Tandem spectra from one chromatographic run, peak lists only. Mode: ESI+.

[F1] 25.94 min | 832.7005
397.335:3 548.707:3 553.493:2 554.455:3 556.489:2 565.634:3 566.601:3 576.654:3 796.861:6 797.704:2 800.844:4 804.754:2 814.865:100 815.857:6

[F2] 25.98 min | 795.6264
197.020:65 543.483:8 585.570:10 599.653:17 611.615:9 671.597:9 699.635:8 713.669:13 735.834:9 739.737:9 759.663:11 763.711:34 764.624:9 777.734:100

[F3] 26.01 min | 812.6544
290.178:1 515.919:1 533.249:1 534.262:35 535.269:100 728.478:1 794.713:2

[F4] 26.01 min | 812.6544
534.301:13 535.280:100 794.722:1

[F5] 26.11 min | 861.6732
197.045:6 355.221:6 583.569:4 595.493:10 677.700:4 791.730:4 797.783:5 811.768:10 825.741:13 829.696:19 833.742:4 843.155:21 843.860:100 844.805:6

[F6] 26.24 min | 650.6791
267.275:3 295.279:72 300.279:2 323.328:100 324.179:1 328.364:12 351.370:9 356.388:14 618.625:11 632.655:9 633.644:2

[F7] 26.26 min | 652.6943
295.277:19 296.286:21 298.253:6 323.323:23 324.349:30 325.337:6 328.359:9 356.412:9 396.421:35 410.425:31 424.463:35 438.477:19 634.727:100 635.726:11

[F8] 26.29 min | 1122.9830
628.907:3 694.818:3 825.559:4 845.205:5 856.942:3 866.776:3 1058.946:3 1064.920:6 1069.105:3 1079.264:4 1087.030:9 1087.949:5 1105.077:100 1106.136:11

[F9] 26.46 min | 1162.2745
296.331:1 324.363:1 563.630:2 580.638:48 581.641:100 582.644:45

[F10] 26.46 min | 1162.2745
580.886:68 581.713:100 582.637:56

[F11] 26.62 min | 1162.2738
296.331:1 324.361:1 563.630:2 580.638:49 581.641:100 582.644:50

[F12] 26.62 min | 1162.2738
580.689:48 581.711:100 582.702:49 1144.139:1

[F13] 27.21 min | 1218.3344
296.331:2 297.333:1 352.393:2 353.397:1 590.656:1 591.661:2 608.669:52 609.672:100 610.675:49

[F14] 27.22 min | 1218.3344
608.833:56 609.762:100 610.676:52 611.329:1

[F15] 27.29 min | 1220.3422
296.331:2 297.334:2 352.391:1 353.397:3 592.665:2 593.668:1 608.670:16 609.672:68 610.675:100 611.678:68 612.682:16

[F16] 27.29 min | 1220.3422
608.867:18 609.775:64 610.730:100 611.713:67 612.721:16 1202.058:1

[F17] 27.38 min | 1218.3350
296.330:2 297.334:1 352.393:1 353.397:1 591.660:2 608.669:51 609.672:100 610.675:50

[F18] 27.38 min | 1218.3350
591.717:1 608.761:55 609.721:100 610.692:52

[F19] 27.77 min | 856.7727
559.508:43 574.541:3 578.611:4 589.403:5 590.551:7 599.557:10 600.553:18 792.778:4 820.743:3 838.196:6 838.841:32 839.816:100 840.652:4 856.782:82

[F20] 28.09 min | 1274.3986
324.362:2 325.365:2 352.393:2 353.396:2 619.693:3 620.695:1 636.700:51 637.703:100 638.707:52

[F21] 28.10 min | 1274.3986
619.771:1 636.786:49 637.747:100 638.726:49 1256.064:2

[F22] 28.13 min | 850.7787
549.559:25 550.550:6 551.574:25 552.578:6 553.588:6 563.572:100 565.590:29 576.588:17 577.565:56 578.582:6 579.571:43 591.567:17 832.853:5 833.801:13

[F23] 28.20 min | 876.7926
563.586:19 575.600:24 576.565:26 577.573:100 578.603:25 579.601:30 589.554:45 591.569:64 602.588:26 603.569:43 605.592:27 617.555:14 859.028:15 859.840:51

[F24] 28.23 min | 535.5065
123.138:20 137.077:17 149.139:22 163.170:19 225.261:20 237.215:22 261.204:25 263.226:18 279.197:88 281.245:49 293.231:23 299.303:19 467.365:100 517.442:62

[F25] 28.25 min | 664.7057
262.252:15 280.263:12 298.274:9 328.356:15 352.393:8 356.388:16 439.203:9 440.206:15 495.264:38 496.269:100 551.326:16 552.331:82 608.394:40 646.617:15

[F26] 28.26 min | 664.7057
280.327:1 328.353:2 384.464:4 551.422:3 552.404:13 605.883:1 607.521:11 608.443:100 609.427:2 628.693:3 632.819:1 645.680:3 646.713:28 647.679:6

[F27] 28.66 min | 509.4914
123.123:30 125.110:17 127.151:33 137.126:29 141.052:51 151.142:24 155.073:43 211.251:67 225.261:27 249.205:71 267.226:100 283.227:99 491.393:55 509.487:99

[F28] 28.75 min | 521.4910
109.137:18 121.087:12 123.047:14 135.107:16 149.165:11 163.060:18 177.079:19 191.170:17 261.276:46 279.229:100 283.225:22 293.348:12 295.210:18 503.499:32

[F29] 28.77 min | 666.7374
648.017:100 649.030:7

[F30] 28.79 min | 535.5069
121.133:12 135.098:12 137.158:12 149.074:13 225.194:12 261.218:28 279.258:55 281.218:28 293.315:14 341.251:16 343.230:14 399.251:18 467.338:100 517.500:62

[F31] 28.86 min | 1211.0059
410.389:5 563.479:4 798.950:5 916.782:7 925.790:5 933.651:6 943.347:5 1151.151:4 1165.138:6 1175.121:5 1176.161:6 1183.212:5 1193.092:100 1194.123:21

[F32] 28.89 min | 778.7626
349.293:2 493.506:9 507.505:5 509.520:2 519.460:9 521.502:13 525.467:2 533.509:4 535.655:5 547.640:2 759.718:5 760.933:43 761.776:100 778.771:68

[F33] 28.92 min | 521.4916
121.151:10 123.140:10 135.085:11 137.108:13 163.178:13 177.212:11 237.192:16 261.235:50 265.324:18 279.217:100 283.291:16 293.254:22 295.315:22 503.493:30

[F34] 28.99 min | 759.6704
665.582:32 683.627:41 701.600:100 702.432:3 723.755:1 740.908:2 741.776:6

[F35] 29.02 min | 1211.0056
782.805:17 790.692:7 860.810:7 901.085:7 1111.211:8 1151.185:12 1153.153:11 1175.234:12 1176.173:14 1177.609:6 1180.037:6 1191.809:7 1193.091:100 1194.051:28

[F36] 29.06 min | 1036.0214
475.517:10 507.520:9 525.685:18 543.585:6 567.576:7 581.705:9 585.660:8 599.616:12 617.754:7 944.164:14 962.068:43 1000.160:5 1018.058:100 1036.015:19

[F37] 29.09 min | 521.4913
111.127:24 135.054:21 141.176:22 155.114:19 165.141:22 225.192:23 237.282:21 261.324:52 265.304:40 267.280:50 279.261:100 293.232:35 295.211:55 503.484:38

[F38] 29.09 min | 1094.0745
631.551:5 667.665:5 791.178:5 809.698:6 823.677:7 851.788:7 1029.648:6 1047.131:7 1048.101:5 1051.308:6 1058.092:9 1065.361:6 1076.019:100 1077.138:9

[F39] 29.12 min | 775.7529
269.298:2 407.315:28 519.537:3 521.597:7 533.504:10 535.541:55 547.521:100 549.543:17 699.623:3 717.607:9 756.791:3 757.778:11 758.701:4 775.745:42

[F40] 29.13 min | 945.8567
590.745:18 617.689:20 618.655:47 631.768:30 632.674:46 645.717:42 646.709:80 658.753:21 660.681:45 674.768:29 910.913:15 927.002:15 927.927:81 928.914:100

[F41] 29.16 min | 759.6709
502.658:1 665.695:31 683.664:42 684.422:1 701.666:100 702.436:3 740.957:2 741.825:6 742.533:1

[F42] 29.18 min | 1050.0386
489.570:21 503.549:5 507.613:12 525.492:25 539.542:6 543.519:11 563.715:5 581.576:10 599.609:20 617.542:9 958.057:16 976.090:51 1014.082:5 1032.130:100

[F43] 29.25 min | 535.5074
121.135:18 123.153:24 135.066:26 225.231:22 251.235:20 261.265:36 265.215:44 275.301:24 279.185:74 293.196:45 297.222:26 399.290:19 467.342:100 517.509:64

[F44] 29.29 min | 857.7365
151.075:15 165.091:100 175.075:29 177.091:16 179.106:44 189.091:9 191.106:6 203.106:5 205.122:8 217.122:5 219.138:8 441.372:51 443.387:15 591.439:11

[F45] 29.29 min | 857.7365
179.053:2 189.041:2 245.106:2 415.317:4 417.312:2 429.348:4 441.361:100 443.381:20 577.460:3 579.551:2 591.438:83 593.436:10 633.628:2 839.822:11

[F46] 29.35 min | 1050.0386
449.406:5 489.531:14 507.591:11 525.532:22 543.458:7 581.605:17 599.599:16 617.615:11 957.959:12 976.005:44 1014.077:6 1031.420:7 1032.087:100 1033.017:12

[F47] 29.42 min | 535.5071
135.029:13 239.248:25 251.299:18 261.202:29 265.317:13 275.283:17 279.273:41 293.245:25 309.220:16 343.244:13 399.261:13 411.279:13 467.324:100 517.449:44

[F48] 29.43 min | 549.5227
121.086:11 123.137:14 135.130:17 149.100:11 177.131:11 279.227:70 293.306:13 311.357:17 341.203:11 413.365:15 425.352:14 481.362:100 531.487:50 532.625:13

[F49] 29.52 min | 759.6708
665.680:30 683.701:42 684.522:2 701.700:100 702.675:2 740.924:2 741.796:5

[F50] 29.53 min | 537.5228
123.018:24 127.126:31 155.061:39 225.148:39 263.172:19 267.262:33 281.189:69 297.189:21 311.246:61 469.381:23 504.055:28 519.366:100 520.193:72 521.156:21

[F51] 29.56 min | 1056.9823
800.785:7 803.994:4 814.883:5 818.778:4 969.421:6 997.184:5 1012.280:7 1017.967:4 1021.132:23 1022.313:11 1025.202:9 1037.955:7 1038.980:100 1039.917:28

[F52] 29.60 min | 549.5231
225.138:30 239.177:13 253.241:11 261.257:29 279.229:79 293.281:14 311.276:15 321.254:16 323.328:15 413.261:13 425.168:11 481.334:100 531.461:46 532.376:12

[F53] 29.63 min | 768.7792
262.135:3 500.445:4 509.456:3 514.606:5 523.591:3 540.577:4 542.593:3 637.872:16 710.651:7 732.845:4 740.833:3 750.087:9 750.917:34 751.770:100

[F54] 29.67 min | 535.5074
251.239:10 265.287:7 267.249:11 279.241:16 339.376:12 341.091:12 343.163:16 399.264:14 411.245:11 465.303:7 466.683:9 467.349:100 499.438:7 517.374:45

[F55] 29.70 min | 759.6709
665.653:30 683.664:41 701.643:100 702.442:3 740.943:2 741.800:4

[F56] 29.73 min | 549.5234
237.196:10 239.189:15 261.257:19 265.250:15 279.235:54 293.353:10 321.314:11 323.363:17 341.204:12 413.296:10 425.259:16 481.367:100 531.465:48 532.520:10

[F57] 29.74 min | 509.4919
109.048:29 113.015:23 123.002:41 125.122:35 127.052:37 137.100:28 141.026:46 155.047:25 211.174:46 249.242:57 267.212:100 283.206:66 441.259:31 491.417:52

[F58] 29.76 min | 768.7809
637.753:32 750.851:68 751.755:100

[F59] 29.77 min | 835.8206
95.085:100 107.086:49 109.101:75 121.100:45 123.116:62 169.788:34 191.152:36 205.194:39 207.092:33 215.180:41 406.491:36 569.284:35 683.118:41 739.104:35

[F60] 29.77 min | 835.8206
411.446:5 465.467:4 550.652:5 553.725:4 564.755:4 629.639:5 777.755:7 789.940:4 791.214:5 799.730:7 803.970:5 807.702:8 817.797:100 818.851:26

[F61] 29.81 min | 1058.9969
551.604:6 737.580:9 781.886:6 878.565:9 879.266:8 926.987:6 1003.146:6 1022.915:21 1024.030:11 1027.027:7 1041.018:100 1042.080:97 1043.174:10 1050.801:6

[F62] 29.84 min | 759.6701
665.618:31 683.640:44 701.611:100 702.421:2 703.528:1 740.906:1 741.779:3

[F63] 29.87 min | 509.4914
109.130:28 111.134:34 113.115:27 125.032:24 127.144:36 141.123:31 151.198:23 169.155:26 211.249:51 249.269:51 267.214:100 283.272:84 441.328:23 491.418:52

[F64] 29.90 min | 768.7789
495.851:2 514.708:3 523.645:7 538.576:3 539.637:4 540.713:6 636.736:3 637.868:11 651.929:3 710.688:6 732.914:3 750.750:45 751.771:100 752.380:6

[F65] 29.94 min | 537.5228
123.106:15 127.138:19 141.141:15 155.138:15 211.068:17 249.228:24 267.159:24 281.283:14 297.294:16 311.234:100 469.333:24 504.167:20 519.374:67 520.129:45

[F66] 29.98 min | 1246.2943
557.583:2 577.642:2 595.737:2 597.736:2 615.751:6 633.772:5 651.679:14 668.897:9 669.715:100 670.747:2 1154.413:2 1210.208:6 1228.274:79 1229.186:4

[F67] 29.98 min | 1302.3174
615.649:11 651.758:20 669.797:10 689.758:8 707.785:15 725.715:24 743.061:8 743.752:31 1210.255:10 1228.244:39 1246.338:8 1266.199:11 1283.681:11 1284.342:100

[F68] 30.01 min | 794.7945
507.694:10 509.485:8 523.387:11 528.501:10 530.634:10 535.572:14 549.672:9 735.683:10 736.774:8 765.998:8 766.895:8 767.668:12 776.801:100 777.882:35

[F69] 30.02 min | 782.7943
107.122:12 143.940:9 224.188:10 262.251:19 264.269:28 276.267:26 290.283:100 304.299:38 528.513:12 549.829:10 665.736:23 722.253:10 726.593:49 764.792:12

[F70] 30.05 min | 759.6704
665.674:30 683.663:41 701.642:100 702.464:3 740.909:2 741.796:2

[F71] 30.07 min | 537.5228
137.119:18 141.067:26 151.106:22 183.136:18 211.136:29 249.231:39 267.289:71 281.180:24 297.276:19 311.260:100 469.309:22 519.365:58 520.324:71 529.256:18

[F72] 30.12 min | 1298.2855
555.659:16 613.752:21 631.746:18 649.824:19 687.798:14 705.736:29 723.780:31 741.805:40 1206.442:13 1224.462:28 1262.448:21 1279.668:12 1280.365:100 1298.273:57

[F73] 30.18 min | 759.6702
665.667:33 683.661:45 684.366:1 701.645:100 702.325:4 703.466:1 740.798:1 741.744:4

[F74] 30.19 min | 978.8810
268.307:1 282.282:10 393.205:2 625.736:1 631.656:2 657.781:2 679.614:100 680.573:1 681.563:1 693.685:9 942.827:1 960.025:2 961.044:8 961.975:12

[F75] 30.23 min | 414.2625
201.232:3 215.981:18 217.008:3 235.192:2 241.243:5 255.229:4 273.156:4 275.238:3 283.005:2 297.294:3 301.355:2 395.329:50 396.290:100 397.306:63

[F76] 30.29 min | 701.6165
665.081:6 665.690:71 666.406:2 683.594:100 684.281:3

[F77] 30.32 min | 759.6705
665.650:29 683.673:43 684.399:1 701.655:100 702.467:3 741.632:4

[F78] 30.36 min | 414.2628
97.131:3 109.136:3 205.131:2 216.049:13 217.013:2 255.209:3 273.231:3 283.201:2 287.220:2 297.234:2 395.333:40 396.281:77 397.279:44 414.269:100

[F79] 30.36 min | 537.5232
127.058:6 137.032:7 141.117:6 155.118:7 211.191:7 249.235:6 267.161:17 271.249:5 281.183:7 311.353:19 469.065:16 519.411:42 520.158:23 537.523:100

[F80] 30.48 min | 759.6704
665.677:30 683.665:42 701.666:100 702.419:3 741.099:2 741.802:3

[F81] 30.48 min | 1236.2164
551.595:4 553.594:11 555.655:5 569.670:4 571.729:4 609.637:8 611.629:3 627.603:24 629.748:7 645.611:11 663.707:100 665.666:29 1200.209:8 1218.230:85

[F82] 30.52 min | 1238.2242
553.694:8 554.666:6 555.684:7 627.740:10 628.730:12 629.704:10 647.708:5 663.750:33 664.745:57 665.751:46 666.803:14 667.756:8 1202.502:6 1220.243:100

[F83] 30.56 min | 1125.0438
967.168:4 1056.629:6 1064.821:5 1067.017:4 1079.113:4 1083.219:6 1088.920:4 1090.114:9 1091.166:4 1093.113:8 1096.972:4 1107.025:100 1107.862:20 1116.448:4

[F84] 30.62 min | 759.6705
665.646:31 683.653:43 701.634:100 702.368:4 740.832:1 741.772:3

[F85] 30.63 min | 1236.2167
551.673:4 553.689:11 571.689:4 609.557:4 611.617:4 627.594:21 629.783:11 645.707:9 663.032:6 663.687:100 665.627:30 957.758:5 1200.239:6 1218.231:90

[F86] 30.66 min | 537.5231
123.047:21 127.053:19 137.124:20 141.120:25 155.120:30 165.177:15 211.121:51 249.176:45 267.293:53 271.219:20 311.222:60 469.417:38 519.357:100 520.170:73

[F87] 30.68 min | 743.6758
473.448:1 667.623:77 668.527:1 674.338:7 675.336:3 683.613:1 685.592:100 686.366:3 687.351:2 707.774:2 715.421:2 724.783:7 725.706:20 726.672:4

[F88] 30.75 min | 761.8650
760.635:1 760.862:100 761.101:1 761.198:1 761.321:1 761.384:1 761.447:1 761.509:1 761.651:1 761.865:61

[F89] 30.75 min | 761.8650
703.828:1 761.862:100

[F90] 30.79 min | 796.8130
542.659:59 665.857:75 769.057:17 778.727:100 779.677:36

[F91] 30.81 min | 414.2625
97.123:4 109.091:4 200.084:4 216.002:18 217.168:3 241.294:3 255.212:2 273.243:3 301.233:3 343.317:4 355.346:3 395.315:41 396.297:100 397.275:52

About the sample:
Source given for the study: soil microbial community
Acquired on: LTQ Orbitrap Velos Pro
Material: arid grassland soil
Method: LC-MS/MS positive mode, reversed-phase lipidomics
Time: 10 min after wet-up
Treatment: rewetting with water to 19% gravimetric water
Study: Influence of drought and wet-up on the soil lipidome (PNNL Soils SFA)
